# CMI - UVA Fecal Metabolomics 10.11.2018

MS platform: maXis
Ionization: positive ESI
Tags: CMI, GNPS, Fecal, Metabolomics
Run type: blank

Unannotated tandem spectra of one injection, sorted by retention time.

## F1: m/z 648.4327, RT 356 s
peak_mz <- c(87.0451, 89.0577, 152.8864, 165.0914, 177.1140, 203.0030, 233.1915, 238.1034, 302.8961, 337.1058, 338.1147, 480.2665, 631.4151, 648.4312)
rel <- c(33, 27, 15, 32, 22, 16, 21, 17, 19, 33, 26, 16, 19, 100)

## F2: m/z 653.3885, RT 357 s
peak_mz <- c(139.8864, 170.0661, 209.0809, 221.0791, 337.0674, 337.1065, 337.7166, 350.8963, 358.7038, 480.8861, 491.5887, 547.8156, 594.9643, 653.3889)
rel <- c(8, 9, 9, 9, 13, 57, 9, 9, 10, 8, 8, 9, 10, 100)

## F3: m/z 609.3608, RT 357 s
peak_mz <- c(141.0898, 158.0443, 181.0824, 197.0155, 310.8405, 382.9473, 386.1767, 388.1840, 395.9908, 452.9195, 456.8413, 555.8615, 563.3546, 609.3620)
rel <- c(6, 7, 5, 4, 5, 5, 5, 5, 5, 6, 5, 5, 6, 100)

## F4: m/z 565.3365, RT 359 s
peak_mz <- c(85.1014, 119.0853, 161.0137, 184.0688, 191.0313, 257.8860, 263.9003, 337.1147, 358.0409, 434.9918, 462.3681, 470.9776, 563.3749, 565.3383)
rel <- c(6, 8, 6, 6, 6, 6, 6, 7, 6, 6, 6, 7, 8, 100)

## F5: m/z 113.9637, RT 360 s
peak_mz <- c(75.9428, 80.9945, 89.9996, 90.0196, 90.9980, 94.8671, 99.0066, 100.0064, 101.9888, 102.9498, 108.0104, 108.1025, 109.0140, 111.0086)
rel <- c(6, 28, 53, 20, 21, 29, 100, 9, 13, 14, 64, 6, 15, 16)

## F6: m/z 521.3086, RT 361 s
peak_mz <- c(155.0683, 169.8705, 170.0553, 174.9872, 215.0472, 230.0170, 266.8639, 268.7932, 322.9662, 405.8989, 409.1953, 424.7441, 451.5344, 521.3097)
rel <- c(5, 5, 10, 6, 7, 6, 6, 7, 5, 6, 6, 6, 10, 100)

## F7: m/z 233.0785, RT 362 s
peak_mz <- c(79.0859, 102.9546, 116.9455, 116.9689, 126.9721, 148.0035, 155.0332, 163.0258, 178.1023, 193.9537, 210.1348, 219.1381, 229.9970, 233.0811)
rel <- c(16, 11, 14, 11, 12, 13, 14, 14, 12, 11, 12, 20, 13, 100)

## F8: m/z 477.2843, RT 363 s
peak_mz <- c(125.0602, 160.9919, 194.9720, 267.0083, 313.7945, 331.1431, 337.0947, 347.8323, 365.1525, 367.7364, 408.9610, 432.2795, 459.2040, 477.2807)
rel <- c(7, 8, 11, 8, 10, 7, 8, 8, 7, 8, 9, 7, 7, 100)

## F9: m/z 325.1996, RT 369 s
peak_mz <- c(77.0065, 78.0020, 81.0698, 121.0645, 173.0989, 181.0633, 215.8934, 270.8949, 279.1218, 287.0051, 309.2809, 323.1586, 323.2539, 325.2025)
rel <- c(12, 10, 9, 9, 8, 9, 10, 13, 9, 9, 8, 8, 9, 100)

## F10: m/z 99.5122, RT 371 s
peak_mz <- c(77.9984, 81.9670, 82.0664, 82.9969, 83.9957, 86.9440, 87.0037, 87.9742, 88.0031, 89.0054, 94.0275, 96.0100, 97.0092, 98.0071)
rel <- c(8, 2, 5, 5, 8, 6, 15, 9, 55, 9, 4, 12, 100, 32)

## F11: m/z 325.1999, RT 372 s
peak_mz <- c(78.0061, 95.0164, 123.1196, 139.0769, 157.0709, 165.1331, 204.0427, 205.8977, 240.8679, 261.8976, 263.8850, 296.1452, 323.1432, 325.2021)
rel <- c(10, 8, 7, 10, 12, 11, 8, 9, 8, 14, 8, 8, 7, 100)

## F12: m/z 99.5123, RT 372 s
peak_mz <- c(79.0160, 79.9949, 83.9370, 87.0051, 88.0036, 89.0016, 96.0077, 97.0093, 98.0085)
rel <- c(6, 2, 3, 38, 35, 9, 17, 100, 20)

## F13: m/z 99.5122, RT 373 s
peak_mz <- c(78.9984, 79.0152, 80.9744, 88.0020, 88.0224, 88.0469, 89.0027, 89.9989, 94.0257, 95.0145, 95.1006, 96.0104, 97.0098, 98.0051)
rel <- c(6, 11, 8, 31, 27, 8, 10, 9, 11, 8, 7, 16, 100, 12)

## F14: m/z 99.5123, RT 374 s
peak_mz <- c(76.0191, 78.0016, 79.0008, 84.0025, 88.0039, 93.0021, 96.0076, 97.0093, 97.0325, 98.0081)
rel <- c(4, 8, 8, 4, 27, 5, 6, 100, 3, 7)

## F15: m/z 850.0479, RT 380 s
peak_mz <- c(80.9470, 207.9268, 227.9206, 236.9623, 245.9305, 247.9328, 248.9144, 369.9873, 431.9564, 480.0309, 543.9601, 808.0015, 808.9990, 850.0435)
rel <- c(9, 10, 13, 15, 9, 13, 13, 8, 8, 9, 10, 100, 19, 15)

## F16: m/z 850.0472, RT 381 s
peak_mz <- c(167.9218, 245.9412, 275.9204, 291.0498, 317.9410, 421.9987, 428.6883, 441.9848, 543.9633, 618.7060, 755.4507, 807.9932, 809.0055, 850.0380)
rel <- c(7, 21, 7, 8, 14, 7, 7, 7, 11, 7, 7, 100, 22, 8)

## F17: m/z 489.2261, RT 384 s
peak_mz <- c(81.0285, 91.0530, 103.0565, 105.0699, 106.0751, 118.9972, 119.0513, 121.0643, 187.9768, 249.1127, 303.9755, 317.1808, 486.1232, 487.3533)
rel <- c(8, 5, 10, 100, 10, 9, 10, 13, 6, 19, 6, 6, 7, 7)

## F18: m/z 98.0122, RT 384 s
peak_mz <- c(78.9984, 80.0156, 88.0031, 89.0073, 98.0082)
rel <- c(41, 17, 100, 15, 34)

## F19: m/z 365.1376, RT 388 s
peak_mz <- c(77.0380, 128.9815, 132.9786, 156.9096, 210.0116, 233.9870, 264.9091, 310.2081, 331.8979, 337.3404, 340.1742, 342.8943, 346.0467, 365.1329)
rel <- c(10, 9, 12, 9, 9, 9, 11, 10, 10, 9, 11, 10, 9, 100)

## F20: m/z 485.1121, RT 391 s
peak_mz <- c(82.9493, 116.9590, 151.1115, 163.0434, 175.0356, 197.1122, 227.0323, 250.0664, 284.7747, 301.0598, 357.1922, 359.1409, 412.2300, 485.1190)
rel <- c(7, 8, 6, 6, 6, 6, 7, 7, 6, 12, 5, 6, 8, 100)

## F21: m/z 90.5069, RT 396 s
peak_mz <- c(77.9969, 79.0178, 80.9967, 85.0228, 88.0045, 88.0220, 89.0014)
rel <- c(31, 100, 45, 44, 58, 77, 38)

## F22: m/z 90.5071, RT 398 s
peak_mz <- c(79.0019, 86.0215, 87.0059, 87.0591, 88.0032, 88.0243, 88.9989)
rel <- c(29, 35, 14, 42, 87, 100, 28)

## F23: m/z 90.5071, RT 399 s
peak_mz <- c(84.9484, 87.5260, 88.0052)
rel <- c(38, 36, 100)

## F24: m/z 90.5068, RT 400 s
peak_mz <- c(78.9979, 84.9444, 88.0019, 88.0233)
rel <- c(33, 19, 81, 100)

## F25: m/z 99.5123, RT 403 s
peak_mz <- c(76.9333, 77.9983, 78.9964, 84.9492, 87.0007, 88.0056, 88.9741, 89.0011, 92.0078, 92.9496, 93.9966, 97.0105, 98.0067)
rel <- c(4, 4, 5, 3, 8, 35, 2, 16, 3, 5, 3, 100, 22)

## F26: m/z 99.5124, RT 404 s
peak_mz <- c(78.9990, 83.0861, 83.9274, 83.9941, 85.0247, 87.0022, 88.0041, 89.0012, 91.0066, 93.0032, 96.0104, 96.9222, 97.0102, 98.0065)
rel <- c(32, 5, 5, 5, 7, 6, 45, 9, 7, 7, 11, 5, 100, 44)

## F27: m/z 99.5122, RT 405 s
peak_mz <- c(78.9966, 79.9951, 82.0651, 83.9966, 86.9977, 88.0024, 88.0228, 92.9484, 96.0117, 97.0098, 98.0062)
rel <- c(2, 2, 2, 4, 3, 21, 8, 2, 3, 100, 16)

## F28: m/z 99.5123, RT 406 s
peak_mz <- c(78.9980, 82.0634, 86.1100, 88.0051, 89.0026, 92.9475, 97.0094, 97.0663, 97.9514, 98.0060)
rel <- c(3, 3, 3, 41, 14, 9, 100, 4, 3, 25)

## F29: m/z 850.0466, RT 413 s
peak_mz <- c(161.1194, 195.0123, 227.9245, 228.9165, 245.9361, 249.8963, 255.1235, 267.0563, 359.0226, 543.9683, 790.9784, 808.0020, 808.9973, 850.0402)
rel <- c(13, 11, 22, 17, 12, 10, 11, 10, 10, 15, 12, 100, 24, 16)

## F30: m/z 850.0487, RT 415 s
peak_mz <- c(151.9451, 176.9803, 248.9270, 254.9729, 337.1596, 399.7428, 543.9555, 585.6839, 655.9680, 675.9757, 789.0840, 808.0026, 809.0082, 850.0515)
rel <- c(4, 7, 5, 5, 5, 5, 7, 5, 4, 12, 5, 100, 11, 14)

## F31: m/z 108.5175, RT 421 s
peak_mz <- c(87.0033, 97.0110, 98.0060, 100.0134, 101.0078, 103.9540)
rel <- c(21, 100, 31, 55, 24, 23)

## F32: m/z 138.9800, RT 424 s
peak_mz <- c(95.0829, 96.8950, 112.9517, 116.9723, 118.9669, 121.0986, 121.9571, 123.0793, 134.9776, 138.9765)
rel <- c(4, 14, 13, 100, 12, 12, 10, 13, 8, 21)

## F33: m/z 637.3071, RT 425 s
peak_mz <- c(83.0488, 147.1160, 163.0150, 175.0160, 227.0521, 239.0487, 337.0299, 393.0884, 469.1181, 525.1845, 581.2472, 582.2495, 635.1437, 637.3062)
rel <- c(8, 18, 5, 11, 6, 7, 17, 10, 5, 15, 62, 17, 4, 100)

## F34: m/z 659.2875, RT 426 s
peak_mz <- c(128.9855, 159.9649, 167.0413, 332.6704, 350.7289, 351.1544, 354.2098, 362.9295, 429.2744, 499.8114, 533.6935, 588.6678, 637.2944, 659.2844)
rel <- c(7, 8, 8, 8, 10, 11, 7, 8, 13, 7, 9, 8, 8, 100)

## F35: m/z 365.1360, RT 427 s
peak_mz <- c(98.0591, 155.0681, 161.0979, 163.0168, 181.0828, 195.0615, 195.1271, 205.9864, 221.0125, 232.0377, 263.0928, 325.8809, 363.2076, 365.1407)
rel <- c(9, 9, 9, 9, 10, 10, 13, 12, 10, 19, 9, 10, 14, 100)

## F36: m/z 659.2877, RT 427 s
peak_mz <- c(96.0808, 111.9787, 141.0961, 152.0863, 238.8771, 258.9798, 288.0471, 334.7536, 467.3072, 496.3441, 591.4020, 633.9271, 637.3068, 659.2939)
rel <- c(8, 5, 6, 6, 6, 6, 5, 5, 7, 8, 7, 6, 5, 100)

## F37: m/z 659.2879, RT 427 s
peak_mz <- c(115.0506, 167.0108, 183.1203, 218.9533, 227.0958, 249.0198, 311.9012, 331.0454, 339.0352, 400.7563, 411.6577, 569.3041, 624.8129, 659.2906)
rel <- c(11, 10, 10, 7, 7, 7, 9, 10, 11, 8, 9, 8, 7, 100)

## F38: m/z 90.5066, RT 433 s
peak_mz <- c(78.9971, 83.9994, 84.9943, 88.0033)
rel <- c(60, 34, 45, 100)

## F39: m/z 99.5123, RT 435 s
peak_mz <- c(76.9321, 79.0015, 83.9986, 88.0046, 89.0024, 93.0020, 94.9433, 96.0639, 97.0101, 97.0623, 98.0073)
rel <- c(4, 11, 6, 87, 12, 4, 2, 4, 100, 1, 35)

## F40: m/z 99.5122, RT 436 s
peak_mz <- c(76.9239, 79.0011, 83.9975, 84.9929, 85.0295, 87.0030, 88.0040, 89.0006, 93.9987, 97.0094, 98.0077)
rel <- c(3, 3, 8, 4, 3, 4, 89, 12, 5, 100, 17)

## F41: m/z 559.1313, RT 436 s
peak_mz <- c(89.0650, 132.9934, 228.0169, 281.0500, 283.0327, 299.0790, 301.0581, 315.1684, 317.7567, 356.0713, 357.0664, 373.0982, 503.1254, 559.1330)
rel <- c(4, 3, 4, 5, 3, 4, 5, 3, 3, 6, 11, 4, 4, 100)

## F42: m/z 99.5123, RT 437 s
peak_mz <- c(78.9998, 79.9960, 82.0686, 84.9934, 88.0031, 89.0004, 90.0035, 93.0550, 97.0090, 97.9545, 98.0077)
rel <- c(9, 4, 3, 3, 54, 7, 3, 2, 100, 3, 29)

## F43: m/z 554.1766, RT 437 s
peak_mz <- c(115.9624, 117.9576, 191.0003, 209.0129, 223.0636, 224.0636, 225.0465, 267.0001, 285.0067, 297.0833, 299.0628, 355.0717, 356.0748, 371.1048)
rel <- c(23, 28, 31, 23, 48, 25, 95, 37, 39, 22, 64, 68, 41, 100)

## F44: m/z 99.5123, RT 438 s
peak_mz <- c(78.9994, 79.0172, 79.9985, 84.9407, 84.9931, 88.0043, 88.9690, 89.0028, 96.9856, 97.0096, 98.0072)
rel <- c(7, 2, 2, 1, 1, 58, 3, 12, 3, 100, 17)

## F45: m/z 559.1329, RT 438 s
peak_mz <- c(204.9735, 209.0898, 210.0257, 225.0427, 227.0642, 247.0459, 299.0566, 301.0680, 357.0744, 372.1032, 373.1015, 391.1898, 484.2816, 559.1313)
rel <- c(7, 5, 6, 8, 6, 5, 6, 5, 5, 5, 7, 5, 5, 100)

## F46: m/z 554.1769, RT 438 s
peak_mz <- c(95.0121, 115.9647, 191.0002, 207.0336, 223.0648, 225.0439, 267.0024, 281.0485, 299.0650, 355.0702, 356.0748, 371.0999, 372.1082, 537.9883)
rel <- c(25, 39, 35, 48, 65, 83, 49, 24, 70, 90, 25, 100, 28, 26)

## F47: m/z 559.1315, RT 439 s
peak_mz <- c(157.0866, 163.9040, 207.0079, 207.0363, 223.0762, 281.9813, 283.0417, 356.0711, 373.1112, 375.0909, 471.9304, 556.3582, 557.2224, 559.1349)
rel <- c(3, 3, 3, 3, 3, 3, 5, 5, 9, 4, 3, 3, 3, 100)

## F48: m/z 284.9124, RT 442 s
peak_mz <- c(116.9728, 118.9664, 202.8734, 215.8967, 220.8715, 233.8988, 238.8808, 243.8840, 251.9065, 256.8953, 261.8963, 262.8947, 263.8903, 279.9021)
rel <- c(17, 11, 13, 12, 18, 12, 14, 24, 16, 15, 100, 11, 21, 16)

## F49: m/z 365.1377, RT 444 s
peak_mz <- c(84.0792, 115.9586, 154.9794, 167.8642, 201.9874, 213.0457, 221.9831, 246.0326, 291.9503, 303.9019, 317.2159, 349.3459, 362.7278, 365.1404)
rel <- c(7, 6, 10, 8, 6, 6, 8, 9, 7, 7, 7, 6, 7, 100)

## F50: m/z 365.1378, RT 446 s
peak_mz <- c(143.0766, 155.0004, 195.9825, 202.1105, 211.1402, 217.0380, 220.8486, 230.8660, 240.8789, 243.1049, 253.1300, 310.3695, 346.2789, 365.1415)
rel <- c(9, 7, 7, 9, 7, 7, 6, 7, 6, 11, 7, 7, 6, 100)

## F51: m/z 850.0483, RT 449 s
peak_mz <- c(105.0344, 164.9594, 175.9884, 227.9236, 241.9515, 261.9472, 319.9367, 451.9572, 563.9558, 655.9768, 808.0045, 808.9699, 809.0126, 850.0475)
rel <- c(5, 6, 6, 13, 5, 6, 6, 6, 7, 6, 100, 10, 11, 15)

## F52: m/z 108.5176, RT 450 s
peak_mz <- c(85.9244, 85.9454, 87.0050, 88.0020, 88.0613, 97.0102, 97.9486, 98.0126, 102.0088, 105.0171, 106.0155)
rel <- c(9, 16, 32, 45, 27, 85, 17, 54, 20, 44, 100)

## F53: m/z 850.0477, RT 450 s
peak_mz <- c(175.9890, 212.9079, 227.9242, 245.9351, 247.9354, 258.0553, 267.0152, 319.9370, 428.7139, 543.9586, 563.9537, 675.9824, 808.0026, 808.9999)
rel <- c(12, 6, 11, 9, 11, 7, 9, 10, 6, 11, 7, 14, 100, 18)

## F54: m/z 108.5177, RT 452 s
peak_mz <- c(79.0023, 81.9376, 88.0049, 88.9970, 89.9079, 97.0118, 98.0128, 100.0127, 105.0201, 106.0138)
rel <- c(16, 12, 32, 13, 10, 25, 100, 32, 11, 52)

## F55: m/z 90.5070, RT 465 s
peak_mz <- c(78.9978, 88.0070, 88.5050)
rel <- c(34, 100, 84)

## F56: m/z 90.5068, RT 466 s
peak_mz <- c(84.9425, 88.0038)
rel <- c(8, 100)

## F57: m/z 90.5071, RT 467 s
peak_mz <- c(89.0020)
rel <- c(100)

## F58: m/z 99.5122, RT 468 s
peak_mz <- c(78.9996, 79.9949, 83.9944, 84.9954, 88.0041, 89.0012, 97.0096, 98.0020)
rel <- c(9, 3, 3, 4, 77, 9, 100, 14)

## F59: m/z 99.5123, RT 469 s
peak_mz <- c(78.9979, 83.9962, 84.9974, 86.9440, 88.0036, 88.9956, 91.0339, 94.0001, 97.0101, 97.0640, 97.9508, 98.0066)
rel <- c(2, 8, 3, 2, 61, 3, 1, 2, 100, 2, 2, 13)

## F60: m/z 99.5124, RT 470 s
peak_mz <- c(76.9298, 79.0001, 83.0459, 84.9460, 88.0037, 89.0010, 92.9470, 93.0043, 97.0091, 97.1321, 98.0078)
rel <- c(2, 10, 2, 2, 49, 8, 3, 2, 100, 3, 33)

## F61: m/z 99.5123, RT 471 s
peak_mz <- c(78.9992, 79.9955, 84.9943, 87.0066, 87.9838, 88.0030, 89.0021, 92.9477, 92.9994, 94.0000, 97.0090, 98.0018)
rel <- c(9, 3, 4, 5, 5, 14, 13, 3, 4, 5, 100, 23)

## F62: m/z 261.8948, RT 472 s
peak_mz <- c(116.9700, 119.9574, 128.9688, 142.9743, 173.0191, 174.1362, 187.0423, 192.8749, 194.8678, 204.9951, 210.8804, 236.1006, 256.8837, 261.8981)
rel <- c(92, 41, 48, 45, 71, 55, 63, 100, 41, 73, 71, 44, 49, 90)

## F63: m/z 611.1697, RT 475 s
peak_mz <- c(223.0639, 225.0457, 267.0003, 268.9785, 281.0516, 285.0103, 299.0579, 355.0725, 356.0717, 357.0721, 371.1048, 372.1042, 429.0910, 609.3633)
rel <- c(82, 42, 34, 22, 19, 33, 33, 100, 41, 21, 64, 23, 19, 58)

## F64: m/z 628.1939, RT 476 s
peak_mz <- c(149.0480, 191.0048, 207.0291, 223.0647, 225.0424, 281.0512, 285.0058, 285.0318, 299.0620, 355.0709, 356.0715, 371.1007, 372.1031, 373.1113)
rel <- c(15, 15, 34, 41, 100, 29, 22, 18, 27, 60, 22, 28, 40, 17)

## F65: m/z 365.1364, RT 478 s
peak_mz <- c(81.0698, 119.0828, 153.0897, 163.0805, 202.8710, 234.9009, 260.0231, 277.1754, 325.9194, 363.1610, 365.1398)
rel <- c(8, 11, 11, 4, 6, 10, 9, 6, 8, 8, 100)

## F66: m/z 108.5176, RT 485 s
peak_mz <- c(81.0696, 88.0059, 93.0093, 97.0112, 98.0076, 106.0129, 106.0429)
rel <- c(30, 47, 38, 100, 31, 65, 17)

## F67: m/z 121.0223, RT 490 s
peak_mz <- c(78.9328, 88.0023, 99.0075, 100.0142, 106.0152, 109.0203, 115.9631, 116.9685, 117.9595, 118.0254)
rel <- c(45, 47, 11, 100, 89, 44, 74, 27, 76, 27)

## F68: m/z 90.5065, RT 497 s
peak_mz <- c(78.9977, 88.0038)
rel <- c(22, 100)

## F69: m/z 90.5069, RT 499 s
peak_mz <- c(79.0008, 88.0034)
rel <- c(12, 100)

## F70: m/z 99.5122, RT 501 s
peak_mz <- c(78.9987, 82.0640, 84.9927, 88.0042, 88.9008, 89.0017, 91.0034, 92.0081, 92.9756, 96.8736, 97.0087, 97.0576, 98.0072)
rel <- c(23, 7, 7, 79, 3, 35, 5, 6, 6, 4, 100, 8, 46)

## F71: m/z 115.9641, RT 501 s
peak_mz <- c(75.0461, 93.9560, 102.9357, 104.9521, 115.9655)
rel <- c(6, 4, 6, 7, 100)

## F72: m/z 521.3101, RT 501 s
peak_mz <- c(118.9978, 140.0471, 205.0874, 223.0301, 255.1367, 257.9709, 304.9377, 311.1497, 327.1155, 358.1997, 373.6963, 518.3642, 518.4163, 521.3066)
rel <- c(9, 10, 13, 10, 10, 11, 15, 10, 16, 10, 12, 11, 14, 100)

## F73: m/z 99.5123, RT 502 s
peak_mz <- c(79.9959, 80.9764, 88.0036, 89.0028, 91.0093, 96.9688, 97.0092, 97.0857, 98.0079)
rel <- c(6, 7, 62, 24, 3, 8, 100, 4, 67)

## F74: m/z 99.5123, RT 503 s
peak_mz <- c(78.9978, 84.9961, 88.0047, 88.9996, 97.0096, 98.0053)
rel <- c(11, 4, 51, 9, 100, 14)

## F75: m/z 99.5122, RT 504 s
peak_mz <- c(78.9943, 79.0208, 88.0032, 89.0015, 89.8746, 93.0081, 97.0103, 97.8976, 98.0042)
rel <- c(5, 2, 49, 8, 2, 2, 100, 1, 21)

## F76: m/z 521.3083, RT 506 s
peak_mz <- c(104.9924, 140.9501, 167.1722, 173.0152, 188.8365, 190.9015, 208.8842, 223.0921, 249.1411, 287.1097, 297.2464, 302.0624, 355.9525, 521.3120)
rel <- c(10, 10, 11, 17, 10, 12, 11, 10, 11, 12, 10, 12, 16, 100)

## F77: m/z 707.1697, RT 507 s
peak_mz <- c(124.9962, 184.0740, 185.0792, 190.8990, 203.0892, 207.0334, 268.0020, 268.9976, 285.0173, 297.0889, 301.0584, 373.0965, 705.5654, 707.1725)
rel <- c(17, 100, 21, 8, 8, 9, 9, 13, 13, 10, 8, 15, 75, 66)

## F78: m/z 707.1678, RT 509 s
peak_mz <- c(184.0759, 185.0783, 223.0656, 299.0604, 355.0717, 356.0789, 357.0722, 371.1021, 372.1075, 373.0844, 431.0801, 704.5930, 705.5596, 707.1677)
rel <- c(38, 4, 4, 6, 5, 9, 4, 6, 7, 5, 6, 4, 31, 100)

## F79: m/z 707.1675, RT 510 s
peak_mz <- c(123.0406, 135.1169, 184.0744, 190.9104, 223.0654, 226.0400, 268.0024, 283.0461, 299.0661, 356.0668, 373.0918, 448.1232, 705.5630, 707.1765)
rel <- c(9, 9, 77, 14, 11, 10, 8, 10, 9, 8, 15, 8, 84, 100)

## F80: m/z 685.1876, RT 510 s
peak_mz <- c(167.0581, 191.0009, 207.0321, 223.0643, 225.0421, 299.0599, 355.0688, 356.0739, 359.0325, 371.1116, 429.0900, 430.0949, 431.0883, 483.3683)
rel <- c(81, 63, 48, 69, 54, 75, 72, 58, 100, 65, 47, 56, 48, 43)

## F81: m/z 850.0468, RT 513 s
peak_mz <- c(155.9832, 164.9592, 210.9188, 227.9251, 245.9371, 246.9220, 299.9267, 431.9417, 635.9596, 675.9858, 807.9116, 808.0021, 808.9980, 850.0447)
rel <- c(3, 4, 3, 5, 12, 3, 3, 4, 3, 11, 4, 100, 14, 5)

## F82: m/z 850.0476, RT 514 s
peak_mz <- c(212.9143, 227.8993, 227.9294, 228.9122, 245.9385, 299.9334, 543.9650, 563.9681, 583.9923, 675.9863, 676.9924, 808.0002, 808.9971, 850.0450)
rel <- c(10, 6, 10, 7, 5, 6, 7, 7, 6, 16, 6, 100, 22, 11)

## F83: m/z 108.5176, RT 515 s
peak_mz <- c(88.0025, 97.0116, 97.9483, 99.0002, 106.0157)
rel <- c(29, 40, 19, 9, 100)

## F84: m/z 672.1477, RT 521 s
peak_mz <- c(81.0302, 87.0428, 99.0805, 101.0978, 108.0858, 115.0736, 117.0909, 157.1199, 166.1254, 175.1352, 195.1526, 233.1764, 244.1670, 447.2951)
rel <- c(55, 40, 41, 24, 90, 63, 100, 39, 50, 69, 35, 37, 39, 47)

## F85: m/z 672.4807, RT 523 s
peak_mz <- c(87.0450, 99.0799, 108.0863, 115.0736, 117.0930, 133.0858, 137.1052, 157.1199, 175.1356, 186.1252, 195.1528, 233.1769, 273.2156, 447.2882)
rel <- c(31, 21, 100, 20, 46, 20, 19, 20, 50, 24, 49, 45, 18, 39)

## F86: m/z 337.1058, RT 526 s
peak_mz <- c(83.0895, 116.9834, 128.1030, 152.9984, 157.0366, 170.0309, 175.1455, 229.0400, 242.2339, 257.0771, 265.1590, 279.2057, 303.3091, 337.1062)
rel <- c(4, 6, 5, 4, 4, 5, 6, 4, 4, 5, 5, 5, 7, 100)

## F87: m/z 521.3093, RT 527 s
peak_mz <- c(111.0421, 137.0115, 140.0717, 149.0462, 165.0582, 190.8976, 300.0674, 301.0654, 326.9866, 381.1231, 395.3724, 417.0265, 489.8224, 521.3090)
rel <- c(7, 9, 7, 8, 7, 9, 12, 8, 9, 8, 9, 8, 9, 100)

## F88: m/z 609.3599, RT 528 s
peak_mz <- c(122.0990, 123.1203, 137.1061, 173.1216, 195.0199, 199.0522, 237.0761, 246.2341, 451.3216, 467.9834, 590.5627, 591.5472, 592.5175, 609.3625)
rel <- c(10, 5, 4, 5, 4, 5, 5, 8, 6, 6, 6, 6, 5, 100)

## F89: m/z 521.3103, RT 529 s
peak_mz <- c(85.0271, 91.0549, 146.0320, 163.1405, 183.0685, 223.9931, 225.0444, 227.0225, 300.0642, 301.0620, 344.9807, 351.1599, 409.1779, 521.3081)
rel <- c(7, 6, 7, 7, 10, 6, 7, 8, 6, 12, 6, 6, 8, 100)

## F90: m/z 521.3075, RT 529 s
peak_mz <- c(143.0026, 148.1098, 178.9674, 180.9754, 189.1332, 201.1623, 208.9164, 209.0855, 214.0173, 223.0627, 260.9198, 276.8641, 294.9431, 521.3138)
rel <- c(9, 10, 9, 10, 11, 10, 8, 10, 8, 10, 9, 8, 8, 100)

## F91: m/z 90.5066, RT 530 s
peak_mz <- c(84.9451, 88.0037, 89.0016)
rel <- c(23, 100, 20)
